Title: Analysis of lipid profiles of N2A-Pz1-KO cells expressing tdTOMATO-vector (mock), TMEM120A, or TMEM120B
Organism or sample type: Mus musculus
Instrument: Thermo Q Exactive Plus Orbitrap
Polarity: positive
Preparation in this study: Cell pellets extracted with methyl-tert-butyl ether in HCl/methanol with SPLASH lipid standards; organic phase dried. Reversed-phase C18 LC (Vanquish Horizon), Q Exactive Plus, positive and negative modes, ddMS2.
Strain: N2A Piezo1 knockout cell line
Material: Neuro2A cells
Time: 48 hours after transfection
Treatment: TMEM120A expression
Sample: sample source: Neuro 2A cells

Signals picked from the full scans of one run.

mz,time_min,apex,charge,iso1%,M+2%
801.5965,12.82,1.3e6,1,46,16
928.5893,12.83,8.6e5,-,-,-
904.5894,12.87,2.0e7,1,52,-
627.5337,12.87,7.7e6,1,47,11
887.5631,12.87,6.2e6,1,56,-
429.3720,12.87,5.8e6,1,35,5
909.5446,12.87,2.5e6,1,51,16
706.9335,12.87,1.5e6,2,70,-
693.5250,12.87,1.1e6,1,25,-
778.5366,12.87,1.0e6,1,49,-
910.5995,12.87,9.3e5,1,49,15
692.5216,12.89,2.9e6,-,-,-
837.5456,12.92,4.3e6,-,-,-
754.5368,12.92,3.4e6,1,45,10
554.4407,12.92,1.3e6,1,37,7
832.5690,12.92,8.9e5,-,-,-
732.5430,12.93,2.8e6,-,-,-
568.4564,12.93,2.5e6,1,37,8
730.5367,12.95,2.5e7,1,47,-
836.5420,12.95,7.8e6,-,-,-
788.5422,12.95,5.8e6,1,49,13
664.5265,12.95,1.9e6,1,38,-
930.6052,12.95,1.3e6,1,51,-
569.5606,12.96,5.4e6,1,39,-
812.5421,12.96,2.8e6,-,-,-
666.5058,12.96,2.5e6,-,-,-
551.5026,12.98,1.1e6,-,-,-
813.5454,12.99,1.4e6,-,-,-
667.5092,13.00,9.9e5,-,-,-
804.5524,13.00,1.1e6,1,53,-
538.5186,13.00,9.0e5,1,44,8
748.5471,13.01,1.2e6,1,46,-
534.4510,13.02,9.5e5,1,41,8
447.3460,13.03,3.5e6,1,30,5
839.5611,13.03,3.2e6,-,-,-
830.5510,13.06,9.2e5,1,57,-
703.5740,13.06,1.2e8,1,43,10
838.5577,13.06,5.8e6,-,-,-
718.5363,13.06,4.7e6,1,41,12
725.5549,13.06,3.5e6,1,42,10
550.6276,13.06,1.6e6,1,49,-
808.5682,13.07,2.2e7,1,48,14
873.5834,13.09,9.9e5,1,56,20
629.5492,13.10,4.0e6,1,44,10
690.5424,13.10,1.8e6,-,-,-
906.6047,13.11,8.5e6,1,50,-
780.5523,13.11,4.4e6,1,50,12
889.5787,13.11,3.0e6,1,49,17
728.5184,13.13,3.6e6,1,48,-
911.5605,13.13,8.9e5,-,-,-
706.5366,13.13,1.3e8,1,42,-
882.6048,13.13,7.8e6,1,53,15
866.5817,13.14,1.9e6,1,36,-
708.5425,13.16,1.4e7,1,16,-
834.5837,13.16,6.5e6,1,48,-
814.5579,13.16,2.6e6,1,51,-
766.5938,13.17,9.4e6,1,44,11
738.6448,13.17,9.3e6,1,45,11
605.5492,13.17,6.4e6,-,-,-
756.5522,13.18,6.2e6,1,46,15
744.5519,13.19,2.5e6,1,49,13
700.5714,13.19,1.7e6,-,-,-
865.5782,13.19,4.1e6,-,-,-
606.5526,13.19,2.9e6,-,-,-
729.5896,13.20,3.5e6,1,49,12
636.4949,13.21,1.4e6,-,-,-
790.5575,13.22,2.4e7,1,49,12
738.5045,13.23,1.2e6,1,46,-
720.9497,13.26,1.4e6,2,74,-
705.5902,13.28,1.4e6,1,68,-
732.5526,13.30,2.7e8,1,46,12
754.5339,13.30,6.9e6,1,44,-
631.5650,13.30,3.4e6,1,44,11
891.5940,13.30,2.1e6,1,56,-
743.5423,13.30,1.3e6,2,85,-
716.5577,13.30,9.0e5,-,-,-
792.6093,13.31,5.4e6,1,47,-
908.6206,13.31,5.4e6,1,44,16
840.5736,13.31,2.4e6,1,52,-
750.2989,13.33,2.5e6,-,-,-
806.5675,13.35,6.8e6,1,50,-
792.3262,13.35,1.1e6,-,-,-
732.2699,13.36,2.3e7,1,29,5
794.5886,13.36,5.8e6,1,49,-
717.5897,13.36,1.5e6,1,42,-
733.9565,13.36,1.4e6,2,80,-
817.5763,13.36,1.4e6,-,-,-
754.2508,13.37,2.6e6,-,-,-
749.2954,13.38,9.2e6,-,-,-
690.5058,13.38,4.1e6,1,42,-
816.5733,13.38,2.7e6,-,-,-
784.5728,13.38,2.3e6,1,15,-
721.5563,13.39,2.4e6,1,26,-
536.5029,13.41,1.8e6,-,-,-
694.5375,13.43,1.3e6,1,38,-
714.5398,13.44,8.8e5,-,-,-
782.5677,13.44,2.3e7,1,50,-
720.5532,13.44,5.6e6,-,-,-
764.5203,13.44,3.6e6,1,48,-
761.5767,13.44,3.2e6,-,-,-
818.6253,13.44,2.0e6,-,-,-
758.5677,13.45,1.4e8,1,48,-
832.5834,13.45,5.1e6,1,52,-
820.6046,13.45,1.5e6,1,52,14
766.5724,13.45,1.5e6,-,-,-
753.6118,13.49,3.6e7,1,45,11
692.5576,13.49,3.1e7,1,41,-
740.5210,13.49,7.7e6,1,44,10
717.5251,13.49,3.5e6,1,19,-
819.6286,13.49,1.1e6,-,-,-
776.5783,13.50,1.5e6,-,-,-
808.5834,13.51,2.2e7,1,50,14
746.5680,13.51,2.1e7,1,46,-
716.5216,13.51,7.5e6,-,-,-
752.6058,13.51,2.2e6,-,-,-
862.6149,13.51,1.5e6,-,-,-
677.3335,13.51,1.2e6,1,41,-
742.5736,13.51,1.1e6,1,54,-
775.5933,13.51,1.0e6,-,-,-
787.5927,13.51,8.9e5,-,-,-
836.5994,13.52,9.7e6,1,54,14
790.5365,13.52,3.6e6,-,-,-
660.3069,13.52,3.0e6,1,29,-
369.3508,13.53,2.9e6,1,31,6
784.5832,13.54,3.6e7,1,49,13
791.5398,13.55,1.8e6,1,27,-
731.6051,13.56,1.4e7,1,48,11
834.5991,13.56,3.9e6,-,-,-
718.5735,13.57,7.4e7,1,44,10
766.5361,13.57,1.1e7,1,51,-
772.5830,13.57,1.0e7,1,48,14
850.2921,13.57,1.7e6,-,-,-
854.2439,13.57,1.5e6,-,-,-
746.2845,13.57,1.1e6,1,37,-
740.5548,13.57,1.9e6,1,45,-
734.5681,13.59,1.2e8,1,45,12
832.2620,13.59,1.1e7,1,31,6
849.2887,13.59,5.1e6,-,-,-
756.5502,13.59,3.5e6,1,41,-
835.6027,13.59,2.0e6,-,-,-
721.5825,13.59,1.3e6,-,-,-
794.6249,13.60,3.4e7,1,51,14
792.5882,13.60,2.5e6,1,54,-
768.5426,13.60,1.3e6,-,-,-
816.6068,13.61,1.8e6,1,47,-
735.4672,13.61,1.6e6,2,47,-
743.5410,13.61,1.3e6,-,-,-
818.5887,13.62,2.3e6,1,48,-
676.5261,13.63,1.4e6,1,49,-
734.9652,13.64,1.5e6,1,48,-
742.5375,13.64,2.6e6,-,-,-
745.5926,13.65,9.8e6,-,-,-
768.5878,13.66,6.7e6,1,53,12
706.5729,13.66,1.4e6,1,49,17
771.5734,13.67,2.0e6,2,79,-
844.6044,13.67,1.1e6,-,-,-
744.5891,13.68,2.1e7,-,-,-
746.5947,13.69,2.4e6,1,28,-
757.6212,13.69,2.0e6,1,47,-
760.5836,13.70,5.0e8,1,48,12
820.6406,13.70,1.3e7,1,50,14
538.5186,13.70,9.9e6,1,36,8
750.5432,13.70,1.2e6,1,48,18
520.5080,13.71,2.3e6,1,36,7
1194.8157,13.72,9.7e5,1,72,-
732.5892,13.74,4.1e6,-,-,-
795.6072,13.74,2.5e6,-,-,-
847.6884,13.74,2.0e6,1,46,15
820.3574,13.75,9.7e6,-,-,-
861.7036,13.75,3.0e6,1,51,17
780.3362,13.76,1.1e6,-,-,-
887.7189,13.76,1.3e6,-,-,-
798.5982,13.76,1.0e6,-,-,-
794.6039,13.77,4.5e6,-,-,-
760.3011,13.78,3.3e8,1,32,5
821.3608,13.78,3.6e6,-,-,-
777.3264,13.79,1.6e8,1,33,5
726.5423,13.79,3.8e6,1,46,12
748.5851,13.79,2.7e6,-,-,-
790.6101,13.79,9.4e5,1,20,-
786.5986,13.80,2.1e8,1,49,14
810.5990,13.80,1.3e7,-,-,-
718.5372,13.80,1.3e7,1,48,-
733.5925,13.80,2.1e6,-,-,-
610.1830,13.81,2.0e6,1,41,31
822.6196,13.83,1.6e6,1,50,-
805.3583,13.83,1.2e6,-,-,-
338.3409,13.83,1.1e6,-,-,-
798.2549,13.83,8.8e5,1,31,-
782.2817,13.83,1.8e7,1,33,6
811.6023,13.83,6.7e6,-,-,-
789.6079,13.83,5.3e6,-,-,-
720.5442,13.83,1.7e6,-,-,-
794.5567,13.83,9.7e5,-,-,-
846.6562,13.84,2.2e6,1,53,-
702.5424,13.84,1.6e6,-,-,-
749.5887,13.84,1.2e6,1,37,-
932.2562,13.84,9.9e5,-,-,-
361.2212,13.85,1.9e6,1,20,-
793.5552,13.86,4.5e6,-,-,-
788.3309,13.86,1.8e6,-,-,-
722.5954,13.87,7.1e6,-,-,-
770.6045,13.87,6.1e6,1,49,16
837.6184,13.87,2.8e6,-,-,-
758.6052,13.89,1.7e6,1,50,-
720.5889,13.90,6.1e7,1,45,-
768.5521,13.90,2.2e7,1,49,13
744.5531,13.90,1.8e7,1,47,-
774.5991,13.90,1.3e7,1,50,12
792.5517,13.90,9.0e6,-,-,-
752.5600,13.90,2.9e6,-,-,-
742.5717,13.90,1.3e6,1,53,-
723.5987,13.90,1.3e6,-,-,-
556.4928,13.90,9.9e5,-,-,-
836.6149,13.91,4.7e6,-,-,-
753.5611,13.93,1.5e6,-,-,-
920.3511,13.94,2.7e6,-,-,-
540.5343,13.94,1.1e6,-,-,-
812.6149,13.95,1.4e7,1,52,-
746.6048,13.96,2.0e8,1,47,12
860.2934,13.96,7.1e7,1,34,6
582.5083,13.96,1.0e6,1,44,-
796.5745,13.96,8.8e5,-,-,-
877.3201,13.97,3.9e7,1,35,6
794.5679,13.97,6.1e6,-,-,-
882.2753,13.97,5.1e6,1,41,7
526.5380,13.97,2.5e6,-,-,-
800.6144,13.99,5.6e6,1,58,15
760.6390,13.99,3.3e6,1,25,-
728.5581,13.99,2.0e6,-,-,-
820.6197,13.99,1.2e6,1,66,-
921.3544,13.99,1.1e6,1,22,-
822.6562,14.00,1.0e7,-,-,-
525.5346,14.00,7.0e6,-,-,-
749.6139,14.00,4.3e6,-,-,-
795.5711,14.00,3.2e6,-,-,-
772.6200,14.02,5.3e7,1,49,-
762.5994,14.02,3.9e7,1,48,13
759.6362,14.02,6.5e6,-,-,-
729.5614,14.02,1.2e6,-,-,-
823.6596,14.02,5.1e6,1,30,8
846.6203,14.02,1.8e6,1,51,-
796.6194,14.03,4.3e6,1,60,13
775.6292,14.03,1.3e6,-,-,-
704.5577,14.04,1.0e7,1,46,11
684.2017,14.04,9.1e5,-,-,-
734.6048,14.07,1.7e6,-,-,-
766.5795,14.08,3.5e6,1,21,-
311.3301,14.08,1.1e6,1,33,-
788.6147,14.09,2.6e8,1,50,-
663.4525,14.09,4.3e7,1,47,12
791.6237,14.09,7.2e6,1,16,-
785.6519,14.09,4.3e6,-,-,-
566.5498,14.10,1.8e6,1,46,-
680.4790,14.11,1.2e7,1,46,11
848.6721,14.11,3.4e6,-,-,-
708.5104,14.11,1.3e6,1,50,-
790.6208,14.12,3.5e7,-,-,-
764.5728,14.12,2.4e7,1,55,-
750.5571,14.12,1.4e7,1,55,-
771.5718,14.12,4.0e6,-,-,-
838.6308,14.12,2.8e6,1,51,15
761.6236,14.12,2.4e6,-,-,-
786.6549,14.12,2.1e6,-,-,-
978.3172,14.12,1.5e6,-,-,-
685.4344,14.12,1.2e6,-,-,-
736.5420,14.12,1.0e6,-,-,-
822.6355,14.13,1.2e6,-,-,-
770.5686,14.15,7.6e6,-,-,-
754.5733,14.15,6.4e6,1,44,12
760.6201,14.15,4.8e6,-,-,-
811.6670,14.15,4.2e6,1,49,-
849.6755,14.15,1.7e6,-,-,-
817.6396,14.15,1.6e6,-,-,-
778.5734,14.15,1.3e6,-,-,-
748.5752,14.15,3.6e6,-,-,-
523.4715,14.15,1.3e6,-,-,-
730.5735,14.17,6.0e6,1,46,-
960.2870,14.18,7.1e6,1,32,-
814.6302,14.19,5.4e7,1,52,-
746.5692,14.19,3.0e7,1,45,-
558.5084,14.19,6.2e6,1,39,-
977.3138,14.20,3.8e6,-,-,-
776.6163,14.20,1.0e6,-,-,-
773.6507,14.22,9.5e5,1,46,-
796.5837,14.23,3.8e6,1,54,-
799.6667,14.24,1.8e6,1,47,15
584.5240,14.25,8.5e6,1,40,8
780.5893,14.25,1.7e6,1,53,-
786.6358,14.25,1.0e6,-,-,-
748.6202,14.26,5.3e7,1,44,12
802.6304,14.26,4.0e6,1,56,-
798.6359,14.26,3.4e6,1,53,-
772.5848,14.27,6.0e6,1,50,-
841.6494,14.28,1.9e6,-,-,-
634.5396,14.30,1.0e6,-,-,-
840.6463,14.31,3.4e6,-,-,-
874.6516,14.32,2.1e6,1,58,-
774.6359,14.33,9.9e7,1,49,13
757.5927,14.33,1.4e6,1,19,-
828.6457,14.33,1.2e6,-,-,-
706.5742,14.33,1.0e6,1,48,10
610.5395,14.34,6.4e6,1,40,-
788.6697,14.34,5.7e6,1,27,6
756.5897,14.35,2.7e6,-,-,-
787.6673,14.36,1.1e7,-,-,-
784.6647,14.36,9.3e5,-,-,-
850.6880,14.37,1.3e6,-,-,-
782.6048,14.39,9.3e5,-,-,-
732.5892,14.40,1.4e7,1,46,-
660.5552,14.40,2.5e6,1,48,11
798.6001,14.40,1.2e6,-,-,-
800.6514,14.40,8.9e6,-,-,-
605.5836,14.40,4.0e6,1,42,10
791.6346,14.41,3.0e6,-,-,-
816.6460,14.45,3.8e7,1,49,14
813.6830,14.45,2.2e7,1,52,-
801.6548,14.45,4.5e6,-,-,-
594.5812,14.45,2.2e6,-,-,-
762.6365,14.45,9.1e5,-,-,-
636.5553,14.46,2.7e6,-,-,-
810.6806,14.47,1.1e6,1,46,-
758.6051,14.47,3.1e6,1,49,-
646.5972,14.47,3.0e6,1,43,10
637.5588,14.48,1.3e6,-,-,-
842.6618,14.50,1.4e7,-,-,-
527.5029,14.50,2.7e6,-,-,-
774.6011,14.50,2.3e6,1,52,-
788.6515,14.50,1.7e6,1,50,-
591.4951,14.51,1.2e6,1,42,-
595.5847,14.51,9.6e5,-,-,-
651.5525,14.52,9.7e5,-,-,-
586.5398,14.53,2.1e7,1,42,9
843.6651,14.53,7.0e6,-,-,-
509.4923,14.53,1.2e6,1,40,8
551.5029,14.53,3.5e6,1,40,-
801.6832,14.53,2.7e6,1,56,-
800.6159,14.53,1.4e6,1,51,-
528.5063,14.53,1.0e6,-,-,-
613.5586,14.54,1.3e7,-,-,-
313.2731,14.54,2.8e6,1,24,-
544.5295,14.54,2.1e6,1,41,-
617.5106,14.54,1.6e6,-,-,-
672.6127,14.54,1.5e6,1,52,-
640.5872,14.54,8.8e5,-,-,-
620.5967,14.55,1.9e6,1,48,-
595.5287,14.55,8.8e5,-,-,-
612.5554,14.57,3.1e7,-,-,-
578.5221,14.57,1.1e6,1,25,-
686.5708,14.58,1.0e6,1,41,-
577.5186,14.59,3.0e6,-,-,-
614.5613,14.59,2.7e6,1,15,-
646.6123,14.59,2.3e6,1,46,-
339.2889,14.59,1.7e6,1,25,-
868.6777,14.59,1.7e6,1,56,-
553.5184,14.59,1.3e6,1,33,-
776.6518,14.60,1.2e7,1,47,13
570.5451,14.60,2.4e6,1,37,7
643.5262,14.60,1.3e6,1,39,12
603.5335,14.64,1.3e6,-,-,-
638.5709,14.65,2.1e7,1,44,9
662.5708,14.65,1.4e7,1,47,-
812.6963,14.65,2.4e6,1,45,13
802.6674,14.66,1.7e7,1,52,15
760.6203,14.66,5.7e6,1,47,-
508.5447,14.66,1.4e6,1,41,-
816.7018,14.66,9.7e6,-,-,-
667.5261,14.66,9.0e5,-,-,-
596.5606,14.68,9.0e5,-,-,-
815.6987,14.69,1.9e7,-,-,-
817.7048,14.69,2.8e6,-,-,-
626.5710,14.69,1.1e6,1,45,-
537.5712,14.70,4.9e6,1,40,7
624.6757,14.70,1.1e6,1,47,10
786.6362,14.70,1.1e6,-,-,-
819.6657,14.71,1.8e6,-,-,-
828.6828,14.72,2.1e6,1,51,-
688.5865,14.72,1.3e6,1,50,-
549.5067,14.72,4.4e6,-,-,-
638.6913,14.72,1.4e6,-,-,-
550.5099,14.75,9.3e5,-,-,-
844.6776,14.76,1.6e7,1,54,-
548.5032,14.76,1.2e7,-,-,-
622.6125,14.76,4.3e6,1,44,11
674.6283,14.76,3.9e6,1,42,13
679.5836,14.76,1.4e6,1,39,-
822.6725,14.78,8.7e5,1,44,18
650.6335,14.79,1.1e6,-,-,-
619.5264,14.79,1.1e6,1,42,-
614.5711,14.81,1.9e7,1,41,9
555.5342,14.81,1.1e7,1,41,8
648.6279,14.81,9.9e6,1,47,-
870.6933,14.81,8.4e6,1,56,-
664.5867,14.81,8.3e6,1,43,8
579.5342,14.81,2.7e6,1,39,-
630.6174,14.81,1.4e6,1,49,12
802.6320,14.81,1.4e6,-,-,-
652.5865,14.81,9.5e5,1,41,-
537.5237,14.82,4.2e6,1,40,7
341.3046,14.82,1.7e6,1,27,-
